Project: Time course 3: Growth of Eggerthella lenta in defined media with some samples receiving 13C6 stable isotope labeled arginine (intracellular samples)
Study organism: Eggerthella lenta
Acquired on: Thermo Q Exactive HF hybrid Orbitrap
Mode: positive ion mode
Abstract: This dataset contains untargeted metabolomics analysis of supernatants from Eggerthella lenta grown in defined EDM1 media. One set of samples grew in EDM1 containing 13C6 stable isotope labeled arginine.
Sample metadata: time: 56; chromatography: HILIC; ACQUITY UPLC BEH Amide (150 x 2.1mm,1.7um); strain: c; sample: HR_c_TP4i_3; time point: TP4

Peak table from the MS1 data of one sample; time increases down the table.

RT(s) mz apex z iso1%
266 144.9570 7.2e4 - -
266 99.0137 5.4e4 - -
266 441.7886 1.5e5 2 81
266 214.0605 9.4e4 - -
266 214.1226 7.4e4 - -
266 97.9731 6.3e4 - -
266 431.8241 6.1e4 - -
266 314.0146 4.6e4 - -
267 194.1181 5.9e4 - -
267 218.0911 4.3e4 - -
267 293.8825 3.8e4 - -
268 214.9718 1.4e5 - -
268 214.0570 8.3e4 - -
268 331.9165 6.1e4 - -
268 258.8861 5.2e4 - -
268 214.1258 5.1e4 - -
268 99.9685 4.6e4 - -
268 313.9292 4.0e4 - -
269 170.0965 1.0e5 - -
269 217.0981 6.6e4 - -
269 119.9753 4.6e4 - -
269 400.8221 4.5e4 - -
270 141.4849 4.0e4 - -
270 142.4351 3.7e4 - -
270 214.0318 3.0e5 - -
270 182.9393 7.8e4 - -
270 196.1194 7.3e4 - -
270 144.9886 6.1e4 - -
270 155.9744 5.8e4 - -
270 99.9692 5.1e4 - -
271 100.9321 3.2e5 - -
271 136.0620 2.0e5 - -
271 226.0903 1.8e5 - -
271 98.9722 1.6e5 - -
271 197.1683 8.0e4 - -
271 435.8200 7.2e4 - -
271 214.9778 6.7e4 - -
271 228.2323 6.5e4 - -
271 432.8230 5.7e4 - -
271 71.9711 5.2e4 - -
271 363.7897 4.7e4 - -
271 206.0669 4.2e4 - -
271 193.1695 3.7e4 - -
272 214.1089 3.3e5 - -
272 197.1677 8.9e4 - -
272 181.1701 5.8e4 - -
272 248.8628 5.1e4 - -
272 133.9271 4.3e4 - -
272 127.0868 4.0e4 - -
272 103.9557 5.8e5 - -
272 195.1858 9.2e4 - -
272 98.0137 3.8e4 - -
273 141.9522 2.4e5 - -
273 141.9272 8.9e4 - -
273 97.9647 5.2e4 - -
273 142.0003 4.4e4 - -
273 651.6806 4.1e4 - -
273 139.9925 3.8e4 - -
274 183.0329 4.8e4 - -
274 187.9814 4.6e4 - -
274 168.9198 3.9e4 - -
275 99.0138 5.3e4 - -
275 214.1318 3.8e4 - -
275 290.2689 3.6e4 - -
276 125.0712 3.3e5 - -
276 183.9847 1.5e5 - -
276 140.9668 8.5e4 - -
276 141.9475 7.9e4 - -
276 141.9706 7.3e4 - -
276 434.8218 5.6e4 - -
276 148.0983 4.9e4 - -
276 93.0404 3.9e4 - -
276 60.0575 7.6e4 - -
276 141.9888 7.4e4 - -
276 154.0864 7.2e4 - -
277 183.0295 8.2e4 - -
277 141.1026 4.0e4 - -
277 60.0446 5.3e5 - -
277 160.9731 1.4e5 - -
277 113.0711 6.7e4 - -
277 209.9460 6.5e4 - -
277 404.8166 5.6e4 - -
277 505.7495 5.5e4 - -
277 117.9597 4.3e4 - -
277 197.9800 4.2e4 - -
278 130.1592 5.0e5 1 9
278 105.0700 4.4e5 - -
278 192.1598 4.4e5 - -
278 122.0966 3.6e5 1 9
278 286.8921 2.8e5 - -
278 182.9771 2.2e5 - -
278 182.9761 2.2e5 - -
278 196.1615 2.1e5 - -
278 274.2743 2.1e5 - -
278 226.2169 2.0e5 - -
278 318.7926 2.0e5 - -
278 137.0003 2.0e5 - -
278 230.2478 1.0e5 - -
278 317.1896 7.7e4 - -
278 201.9763 6.7e4 - -
278 241.2282 6.1e4 - -
278 355.8768 5.9e4 - -
278 316.7972 4.3e4 - -
278 326.9205 2.7e5 - -
278 96.9610 1.6e5 - -
278 89.9400 1.4e5 - -
278 196.1560 1.0e5 - -
278 246.2429 8.9e4 - -
278 169.9774 8.1e4 - -
278 183.0008 8.1e4 - -
278 196.1877 8.0e4 - -
278 112.9669 4.3e4 - -
279 264.8734 2.1e5 - -
279 214.9772 8.9e4 - -
279 70.9419 7.0e4 - -
279 144.9887 6.7e4 - -
279 159.0268 5.6e4 - -
279 193.1056 4.7e4 - -
279 110.0602 4.2e4 - -
279 198.1742 5.9e4 - -
279 332.2076 5.0e4 - -
279 154.1228 4.3e4 - -
279 146.0966 4.2e4 - -
279 88.9685 4.2e4 - -
279 302.3056 3.7e4 - -
280 116.1435 1.2e5 - -
280 137.9877 1.1e5 - -
280 198.1955 8.2e4 - -
280 60.0576 7.2e4 - -
280 223.0544 6.9e4 - -
280 97.9732 6.2e4 - -
280 106.0499 4.3e4 - -
280 184.1814 3.8e4 - -
280 137.9985 3.7e4 - -
281 141.9640 2.0e5 - -
281 182.9702 6.5e4 - -
281 359.8190 2.7e5 - -
281 114.9353 5.4e4 - -
281 536.7277 4.1e4 - -
281 153.1389 4.1e4 - -
282 182.1905 1.9e5 - -
282 141.9889 8.6e4 - -
282 176.1438 4.0e4 - -
282 275.2775 4.0e4 - -
282 161.9735 3.9e4 - -
282 214.0636 1.0e5 - -
282 99.0136 7.4e4 - -
282 306.9020 7.1e4 - -
282 115.0949 3.7e4 - -
283 234.1152 5.5e4 - -
283 206.0669 4.3e4 - -
283 309.8954 6.4e4 - -
283 60.0576 6.3e4 - -
283 313.9291 5.4e4 - -
283 78.0422 4.8e4 - -
283 438.3794 3.9e4 - -
283 179.0643 3.9e4 - -
284 303.9043 1.1e5 - -
284 200.0743 6.5e4 - -
284 106.0499 4.6e4 - -
284 218.0911 4.5e4 - -
284 343.2121 4.2e4 - -
284 139.9602 3.6e4 - -
284 138.9923 4.2e4 - -
285 392.7927 1.6e5 - -
285 142.0040 1.6e5 - -
285 140.9667 6.3e4 - -
285 215.0349 3.8e4 - -
285 390.7978 3.7e4 - -
286 246.8624 5.4e5 - -
286 288.8917 3.2e5 - -
286 196.1802 2.1e5 - -
286 215.1050 1.1e5 - -
286 198.1957 8.9e4 - -
286 244.8671 8.7e4 - -
286 60.0575 6.4e4 - -
286 322.2857 6.3e4 - -
286 176.9599 4.5e4 - -
286 178.1595 4.4e4 - -
286 285.8939 5.6e5 - -
286 462.1469 4.9e4 - -
287 157.1702 1.1e5 - -
287 407.8238 6.4e4 - -
287 336.8031 4.2e4 - -
287 117.9597 3.9e4 - -
287 327.9188 1.2e5 - -
287 99.0137 1.1e5 - -
287 464.7231 9.7e4 - -
287 117.0851 5.3e4 - -
287 114.9352 4.3e4 - -
287 144.9888 4.0e4 - -
288 214.1458 3.2e5 - -
288 433.8197 3.1e5 - -
288 364.7979 1.4e5 - -
288 214.1192 1.1e5 - -
288 332.9116 1.1e5 - -
288 141.9895 8.7e4 - -
288 139.9959 7.9e4 - -
288 366.7982 7.3e4 - -
288 125.0905 7.1e4 - -
288 419.7750 4.9e4 - -
288 168.9198 4.8e4 - -
288 328.8928 4.5e4 - -
288 232.1133 4.5e4 - -
288 316.7973 4.2e4 - -
289 291.8847 1.8e5 - -
289 208.1809 1.6e5 - -
289 96.9610 1.5e5 - -
289 214.0629 1.4e5 - -
289 137.0459 1.0e5 - -
289 155.1181 7.3e4 - -
289 200.0746 5.6e4 - -
289 143.1181 5.5e4 - -
289 167.0932 4.7e4 - -
289 160.1084 3.8e4 - -
289 182.9778 2.2e5 - -
289 196.1798 2.0e5 - -
289 99.9481 5.0e4 - -
289 112.0758 3.9e4 - -
290 142.9557 1.2e5 - -
290 181.9933 1.1e5 - -
290 140.9668 7.6e4 - -
290 306.2279 6.4e4 - -
290 206.1392 6.2e4 - -
290 241.2282 5.3e4 - -
290 268.1044 5.0e5 1 31
290 141.9525 2.8e5 - -
290 165.1252 1.2e5 - -
290 405.8245 9.7e4 - -
290 214.0528 8.1e4 - -
290 118.9430 7.9e4 - -
290 97.9651 6.7e4 - -
290 304.9023 5.4e4 - -
290 135.1019 4.8e4 - -
290 651.6807 4.0e4 - -
290 193.1056 3.9e4 - -
290 206.0669 3.9e4 - -
292 131.9744 1.2e5 - -
292 99.0138 1.0e5 - -
292 60.0576 6.8e4 - -
292 111.0554 6.5e4 - -
292 182.9686 5.1e4 - -
292 141.9714 5.0e4 - -
292 196.1446 4.5e4 - -
292 71.9722 3.8e4 - -
293 182.9761 2.2e5 - -
293 96.9720 2.1e5 - -
293 218.2120 2.0e5 - -
293 538.7235 1.3e5 - -
293 214.1228 9.9e4 - -
293 184.9895 9.3e4 - -
293 115.9795 7.2e4 - -
293 141.9462 6.6e4 - -
293 140.9668 5.8e4 - -
293 177.9800 5.1e4 - -
293 126.1109 5.0e4 - -
293 180.1502 4.6e4 - -
293 99.9692 4.3e4 - -
293 158.0197 4.3e4 - -
293 215.1510 3.8e4 - -
293 214.0302 2.6e5 - -
293 357.8239 5.5e4 - -
293 219.0482 5.4e4 - -
293 348.2383 4.0e4 - -
293 184.1338 3.7e4 - -
294 214.1308 8.0e4 - -
294 97.9325 3.7e4 - -
294 214.9720 1.2e5 - -
294 144.0810 1.1e5 - -
294 215.1043 9.0e4 - -
294 165.1138 6.1e4 - -
294 623.1871 6.0e4 - -
294 394.3529 4.2e4 - -
294 130.0976 4.2e4 - -
294 141.4836 3.6e4 - -
295 125.1075 5.6e5 - -
295 73.0762 2.8e5 - -
295 143.9629 1.5e5 - -
295 89.1074 6.0e4 - -
295 631.7915 5.5e4 - -
295 343.2125 4.2e4 - -
295 80.0496 4.2e4 - -
295 154.9670 4.0e4 - -
295 196.1802 2.0e5 - -
295 84.0809 1.7e5 - -
295 214.1155 1.3e5 - -
295 99.0918 1.0e5 - -
295 614.1811 6.9e4 - -
295 314.0145 4.8e4 - -
295 631.5906 3.8e4 - -
296 214.0341 2.8e5 - -
297 102.0915 2.6e5 - -
297 119.0857 7.7e4 - -
297 649.4017 6.3e4 - -
297 233.1219 6.0e4 - -
297 254.2234 4.8e4 - -
297 336.8033 3.9e4 - -
297 363.7899 3.7e4 - -
297 438.3795 3.7e4 - -
297 128.1184 1.8e5 - -
297 142.0040 1.7e5 - -
297 83.0856 9.4e4 - -
297 198.1961 9.0e4 - -
297 213.9754 5.4e4 - -
297 631.9926 3.8e4 - -
297 114.9353 3.7e4 - -
298 75.0999 5.8e5 - -
298 114.9672 8.7e4 - -
298 90.0915 5.8e4 - -
298 98.9615 2.0e5 - -
298 99.0138 1.1e5 - -
298 667.2134 6.2e4 - -
298 208.1700 4.4e4 - -
298 462.1468 4.4e4 - -
299 89.5069 2.9e5 - -
299 141.9523 2.5e5 - -
299 183.1497 9.9e4 - -
299 196.1836 8.7e4 - -
299 182.9978 8.5e4 - -
299 182.1178 5.2e4 - -
299 135.1019 4.9e4 - -
299 92.0370 5.1e5 1 7
299 135.1211 4.0e4 - -
299 649.8030 3.8e4 - -
300 140.9668 6.9e4 - -
300 404.8164 4.6e4 - -
300 269.2229 4.4e4 - -
300 78.0422 4.1e4 - -
300 214.0305 2.7e5 1 14
300 675.8174 5.8e4 - -
300 693.6287 5.7e4 - -
300 218.0912 5.1e4 - -
301 214.0635 1.4e5 - -
301 343.2957 1.0e5 - -
301 197.1682 9.0e4 - -
301 214.0515 8.9e4 - -
301 272.9030 3.9e4 - -
302 196.1592 2.2e5 - -
302 214.9721 1.8e5 - -
302 213.2130 1.7e5 - -
302 146.0813 1.2e5 - -
302 110.5219 1.1e5 - -
302 144.9889 4.8e4 - -
302 60.0811 4.8e4 - -
302 206.0668 4.1e4 - -
302 371.3160 3.6e4 - -
302 143.9593 5.4e5 - -
302 74.0941 1.3e5 - -
302 108.0644 1.1e5 - -
302 129.1024 1.0e5 - -
302 97.0762 8.0e4 - -
302 61.0109 7.0e4 - -
302 218.1537 6.1e4 - -
302 141.9718 6.0e4 - -
302 220.1704 5.2e4 - -
302 214.1343 4.8e4 - -
302 213.9727 4.5e4 - -
302 157.0974 3.9e4 - -
302 176.1439 3.6e4 - -
303 318.8868 1.1e5 - -
303 198.1960 8.8e4 - -
303 91.1133 5.5e4 - -
303 132.0658 4.0e4 - -
303 128.0820 3.8e4 - -
303 198.1770 2.7e5 - -
303 109.0225 9.0e4 - -
303 141.9909 6.1e4 - -
303 357.8239 4.7e4 - -
303 302.9162 4.0e4 - -
303 240.2065 3.9e4 - -
303 181.1701 3.7e4 - -
304 196.1615 2.3e5 - -
304 141.9537 2.0e5 - -
304 187.1268 2.0e5 - -
304 182.9772 1.7e5 - -
304 175.1192 1.6e5 - -
304 218.1747 1.3e5 - -
304 196.1560 1.2e5 - -
304 96.9611 1.2e5 - -
304 182.9397 6.2e4 - -
304 195.9937 4.9e4 - -
304 258.8858 3.7e4 - -
304 334.2228 3.9e5 1 21
304 214.0706 3.8e5 - -
304 140.9962 3.5e5 - -
304 154.9904 2.3e5 - -
304 87.0042 1.4e5 - -
304 163.9907 1.4e5 - -
304 146.0273 1.3e5 - -
304 99.0136 1.3e5 - -
304 77.9989 8.9e4 - -
304 197.1682 8.6e4 - -
304 130.0977 7.6e4 - -
304 103.1312 5.1e4 - -
304 116.9519 4.7e4 - -
304 241.2283 4.6e4 - -
304 101.0712 4.3e4 - -
304 187.9849 3.9e4 - -
304 318.9084 3.8e4 - -
304 651.6810 3.7e4 - -
